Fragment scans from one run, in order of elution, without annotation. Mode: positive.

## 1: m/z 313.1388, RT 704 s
91.0531 999
95.0847 94
101.0586 159
105.0322 544
105.0683 71
107.0479 235
109.0997 114
111.0426 374
117.0680 185
129.0529 334
129.0682 94
143.0833 123
147.0630 80
149.0214 534
172.1669 76
175.0141 98
183.0992 313
193.0985 334
201.0436 98
202.9183 73
207.1143 213
209.0932 170
217.0972 157
235.1083 68
255.8861 553
257.0543 91
271.1628 132
295.1446 182

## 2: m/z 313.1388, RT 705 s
91.0485 218
95.0417 34
129.1216 89
146.9713 50
149.0534 204
159.0203 58
175.0789 40
183.1432 235
191.0591 41
201.0482 105
202.9388 36
205.0246 999
207.1808 193
212.9664 64
215.1751 52
235.1425 47
239.0282 224
241.2485 56
247.2796 36
253.1677 179
257.0708 130
267.2057 91
268.2117 41
271.2713 50
281.3486 43
285.0822 38
295.2391 420
296.1789 41

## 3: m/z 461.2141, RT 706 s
297.2567 59
349.2157 51
353.1937 739
354.0917 62
403.0746 58
405.1767 999
425.3026 33
443.2340 143
444.2825 70

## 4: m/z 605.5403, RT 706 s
93.0687 160
95.0844 999
97.1000 463
107.0843 137
109.0998 694
111.1154 287
121.0995 397
123.1152 242
125.1299 42
133.0842 35
135.1149 376
137.1306 81
149.1303 192
151.1458 49
153.1246 52
163.1451 72
247.2379 60
265.2492 107
420.5130 33
605.5421 227

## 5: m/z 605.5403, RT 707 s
205.1658 75
247.2604 103
265.2430 296
267.2448 218
296.1489 65
319.3401 72
362.1529 68
453.2333 71
491.4998 104
507.1736 89
525.1790 79
525.9660 85
531.4286 78
541.1190 225
542.2047 66
544.5342 145
545.2225 177
546.0654 120
547.4142 509
549.3886 177
561.2146 103
562.0493 115
569.2331 82
570.4265 118
573.3572 74
587.2388 267
588.3312 522
597.0116 999

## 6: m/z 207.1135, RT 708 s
91.0530 104
129.0681 418
164.9275 30
165.1111 17
178.0749 27
179.0827 37
189.1608 18
207.1136 999

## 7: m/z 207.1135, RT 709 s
129.0488 999
133.1512 108
147.1369 53
151.0194 96
164.9920 81
165.9971 85
166.9853 32
189.0764 403
203.0534 38

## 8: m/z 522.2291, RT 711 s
337.3129 49
434.0457 41
436.9553 33
449.1064 999
463.5407 38
466.1212 132
487.1579 39
495.0579 35
503.3309 33
504.3430 323
505.1882 710
513.6923 86

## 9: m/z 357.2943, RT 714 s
91.0528 46
105.0320 121
115.0373 267
227.9218 114
267.9636 343
287.0022 36
298.8423 33
316.8535 999
317.8571 49
326.8487 224

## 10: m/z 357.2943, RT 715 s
114.9501 293
133.0601 173
227.0280 153
235.1487 38
237.0939 38
239.1183 55
245.0753 999
299.1914 32
301.2030 40
325.3308 40
339.1648 240
340.1675 31
341.0939 91

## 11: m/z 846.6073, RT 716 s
562.2377 102
564.2817 97
582.3156 35
605.6288 32
639.6744 43
660.7106 49
661.6840 999
759.6567 62
786.4938 46
823.9027 31
828.3667 52
829.5187 59
841.8685 40

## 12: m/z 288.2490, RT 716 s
106.0847 999
177.0648 32
178.0681 117
227.1968 378
270.2386 44
288.2488 280

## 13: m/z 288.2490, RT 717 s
106.0558 999
177.1268 34
178.1065 69
227.2543 439
230.1149 31
270.2301 200
271.0749 161

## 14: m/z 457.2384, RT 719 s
119.0123 114
125.0562 85
193.1087 107
219.0366 200
227.2670 109
253.1211 295
305.1170 99
333.1444 116
341.1972 143
349.2696 92
370.9396 231
372.1382 633
373.3008 247
375.0959 239
376.3984 123
382.9713 262
393.8632 136
396.7769 336
399.1947 334
400.3490 86
406.4294 105
410.7727 135
416.0577 110
422.2820 92
425.3324 320
439.0723 999
440.2672 668
448.8933 208

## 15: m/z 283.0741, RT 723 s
150.9780 38
171.0258 37
172.9373 33
177.1549 44
183.1994 32
205.1103 45
209.0637 38
223.0255 43
224.2068 46
227.0803 48
237.1624 53
239.2442 50
241.1247 122
241.8416 40
247.2441 280
248.2111 55
251.1305 82
255.0705 112
265.1134 999
266.1487 95
267.0296 57

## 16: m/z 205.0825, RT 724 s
55.9280 36
109.1136 177
121.0339 122
145.0936 89
149.0543 999
153.9135 65
163.1468 623
164.1490 429
172.9931 68
176.2013 67
187.1016 833
187.9816 682
201.1153 75
202.0948 433

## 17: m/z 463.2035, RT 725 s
100.8688 215
235.7953 298
282.2022 234
290.8266 296
354.1841 616
355.1866 999
407.1591 325

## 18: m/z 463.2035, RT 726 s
255.2188 94
281.8699 71
311.0075 79
313.1522 76
314.1113 66
343.2640 169
344.1218 133
354.2337 322
355.2560 250
357.3358 88
361.2000 89
375.1544 51
387.2308 99
391.2062 83
401.8745 124
403.1068 401
403.9156 67
405.2717 304
406.1515 423
407.2047 415
414.9105 70
418.8447 70
419.8839 189
428.4046 116
431.7811 344
445.0464 999
446.2245 856
454.4453 215

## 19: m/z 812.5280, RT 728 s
207.9902 818
441.2945 30
454.2635 36
605.5717 937
627.5679 669
709.1221 33
714.6190 472
725.6140 999
727.6187 51
735.8444 37
768.4612 31
794.4480 94
812.5396 148

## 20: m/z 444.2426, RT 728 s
287.0634 62
307.2586 130
325.2693 68
343.1255 999
399.1870 250

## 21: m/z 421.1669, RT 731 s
155.0390 389
239.0738 74
257.1439 68
276.2501 108
291.1449 108
300.8230 71
321.2954 118
329.1030 71
333.3484 96
335.9789 100
339.0076 90
341.3670 81
342.9329 70
351.3760 65
361.1452 277
362.3875 191
363.2393 127
364.9366 139
375.0962 97
376.9702 102
379.0669 73
381.1052 110
385.0937 114
390.8580 96
403.2518 999
404.2252 596
412.2025 199
415.3077 147

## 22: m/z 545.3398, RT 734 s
128.1358 81
145.1930 101
193.0648 83
204.9915 68
264.0014 69
283.1013 67
325.3488 69
337.9916 118
374.2455 152
382.1484 90
387.3614 73
405.1997 97
408.7534 147
450.1984 168
457.1880 154
465.2188 99
485.1828 245
486.1286 81
487.1654 285
488.2758 128
489.2346 197
501.0743 130
503.1888 130
509.2313 166
522.8232 87
527.2286 999
528.0879 508
536.2128 251

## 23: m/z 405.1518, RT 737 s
119.0240 37
175.0128 96
231.0743 44
293.0296 285
349.0916 999

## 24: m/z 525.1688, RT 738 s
141.0680 41
147.1149 134
159.0781 31
227.0435 43
239.0432 107
337.0189 881
413.0492 574
469.1109 999
525.1726 351

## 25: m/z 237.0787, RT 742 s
116.9665 563
134.9768 88
195.0333 999
237.0798 120

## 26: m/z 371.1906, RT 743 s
111.0426 35
129.0530 46
175.0128 47
195.0331 160
231.0747 50
259.0692 44
268.2597 44
315.1313 999

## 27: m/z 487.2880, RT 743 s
219.1112 30
319.1047 178
375.1666 999
431.2277 128

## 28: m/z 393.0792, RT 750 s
163.0128 38
239.0432 35
337.0188 999
393.0808 989

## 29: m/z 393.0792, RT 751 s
151.1392 32
155.0614 87
280.1954 31
281.1264 32
290.2142 42
333.0803 89
336.9570 999
337.6879 44
343.2583 49
365.8654 39
374.3456 51
375.2413 212
376.2080 46

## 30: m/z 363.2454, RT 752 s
99.0447 277
149.0363 251
195.1118 40
247.0196 999
265.1805 265
292.1854 31
303.0294 74
318.2922 55
319.2769 39
327.3444 32
331.1337 37
345.1458 301
346.1436 72

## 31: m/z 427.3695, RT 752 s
101.0583 556
105.0324 33
107.0477 216
111.0425 999
129.0528 574
131.0836 103
133.0842 35
147.0632 38
159.0779 353
175.0134 82
404.1312 62

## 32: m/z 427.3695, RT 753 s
128.9786 110
159.0874 40
253.1930 31
269.1986 999
287.2049 249
409.2690 55
410.2206 60
418.7700 149
419.3744 42

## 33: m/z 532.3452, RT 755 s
133.0840 79
165.0884 32
277.2118 54
319.1045 43
375.1665 999
431.2278 822
487.2894 307
532.3478 56

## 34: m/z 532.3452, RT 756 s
431.2588 225
487.2839 999
487.9389 34
515.3546 215

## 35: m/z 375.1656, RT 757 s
263.0429 460
319.1046 999
375.1665 561

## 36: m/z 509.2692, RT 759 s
164.9368 6
182.9983 6
291.2028 6
341.3263 6
354.9478 5
357.2420 9
388.7829 5
426.8390 10
447.1891 7
449.0876 16
450.4104 7
453.2710 134
454.2242 20
464.3782 8
465.6841 8
467.1950 6
468.1016 6
491.1438 46
492.4278 19
497.4906 8
500.9233 17
509.2696 999

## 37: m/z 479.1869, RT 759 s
117.0085 37
147.0784 56
147.1147 40
149.0341 43
179.0442 75
181.0234 392
193.0597 42
245.0903 51
369.1773 999
391.1010 41
423.1270 46
447.1629 205
479.1882 111

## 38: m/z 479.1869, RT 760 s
369.1663 999
423.2282 48
447.1825 221
461.1907 100

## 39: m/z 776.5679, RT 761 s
325.1773 34
441.3556 43
591.6509 999
691.6396 31
712.6165 38
718.7600 44
729.3510 37
758.2574 112
759.5552 163

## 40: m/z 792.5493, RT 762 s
265.0363 65
397.2598 38
485.2837 31
605.7817 91
606.7523 99
607.5845 962
608.3727 47
635.3831 71
671.3029 43
705.5138 140
706.5520 46
707.2521 84
733.5726 60
743.4242 41
747.9143 75
749.9058 43
774.6829 179
775.5410 999
783.6503 59

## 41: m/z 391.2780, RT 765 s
71.0742 67
113.0757 290
148.9570 856
166.9671 205
261.0542 207
278.1761 35
279.1042 999
373.2388 89

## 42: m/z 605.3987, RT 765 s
93.0688 118
95.0844 999
97.1000 509
106.8928 47
107.0253 43
107.0839 61
109.0998 626
111.1156 355
121.0995 364
123.1152 373
125.1304 58
135.1150 435
137.1309 174
143.9652 50
149.1306 165
151.1456 127
153.1247 63
165.1616 112
174.9391 54
236.8616 51
247.2385 208
249.2536 88
265.2490 702
267.2651 277
375.1537 52
473.8903 51
529.3658 47
563.2150 73

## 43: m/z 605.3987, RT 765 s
265.2945 49
546.4052 186
547.3667 999
587.1148 62

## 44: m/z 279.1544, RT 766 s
91.0534 43
93.0693 70
95.0843 429
105.0324 61
109.0998 312
119.0836 65
121.0992 130
123.1152 222
125.0927 34
135.1151 132
137.0937 40
137.1295 56
139.9123 36
149.0211 999
149.0944 53
149.1305 53
159.1142 63
161.1306 53
163.1090 36
191.0724 33
201.0431 175
202.0490 39
209.1480 42
219.0532 94
243.2070 80
261.1273 40
261.2170 150
262.2583 42

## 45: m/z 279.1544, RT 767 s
109.1286 54
123.1492 30
141.1499 34
145.0989 33
148.9831 137
167.0456 54
197.0966 46
204.9881 999
209.1907 54
219.2204 57
223.2061 60
243.2578 110
261.1880 453
262.0539 37

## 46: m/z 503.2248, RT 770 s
217.0957 217
297.1205 12
353.1827 79
371.1935 18
447.1631 285
503.2245 999

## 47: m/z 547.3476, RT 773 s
473.4304 36
487.2634 999
488.2798 82
491.1704 89
501.4083 41
503.1995 30
504.4715 34
515.3050 119
529.1661 186
530.2495 102
538.9200 53
541.4503 41

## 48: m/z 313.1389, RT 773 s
91.0531 999
95.0843 151
97.0993 45
101.0582 79
105.0322 408
109.0993 110
111.0427 454
113.8877 47
117.0681 44
129.0531 358
145.0995 231
149.0212 625
183.0986 269
188.1471 41
193.0985 301
201.0430 142
217.0981 92
253.1929 83
254.7310 47
255.8858 132
261.7476 44
267.0782 131
267.1700 78
271.1668 47
278.8335 54
284.0269 55
287.2400 42
295.1127 74

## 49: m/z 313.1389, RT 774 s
91.1087 140
129.1096 40
148.9796 66
183.1144 135
201.1672 60
205.0255 999
207.2323 63
213.2213 34
239.1530 238
241.1407 39
253.1914 72
257.2908 85
267.2725 157
285.2839 57
295.3191 232
296.1657 52

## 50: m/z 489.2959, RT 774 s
263.0421 35
264.0462 85
265.0472 41
319.1048 141
320.1083 446
321.1107 444
375.1666 130
376.1704 639
377.1726 999
433.1465 70
433.2356 33

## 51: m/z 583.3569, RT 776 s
230.1225 58
345.2967 100
369.1934 51
373.0349 60
378.2990 78
389.1261 62
423.3136 68
445.4749 101
457.4498 58
463.4553 64
497.3192 51
501.2278 79
509.3827 49
515.8964 75
518.8992 72
524.4570 46
525.3580 999
527.2081 174
539.0889 132
540.1970 82
543.3361 60
556.3041 62
557.0622 43
563.8776 45
565.1841 448
566.4246 121
571.4188 152
575.5477 60

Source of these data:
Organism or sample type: Homo sapiens
Acquired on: LTQ Orbitrap Velos
Preparation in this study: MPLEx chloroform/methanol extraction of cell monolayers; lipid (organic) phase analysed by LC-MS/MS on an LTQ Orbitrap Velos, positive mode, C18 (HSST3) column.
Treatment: pandemic H1N1 influenza virus (Cal04)
Time: 48 h
Method: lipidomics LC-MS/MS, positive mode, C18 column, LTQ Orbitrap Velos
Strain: Calu-3
Extract: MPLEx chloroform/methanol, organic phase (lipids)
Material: cultured lung cells, lipid extract
Title: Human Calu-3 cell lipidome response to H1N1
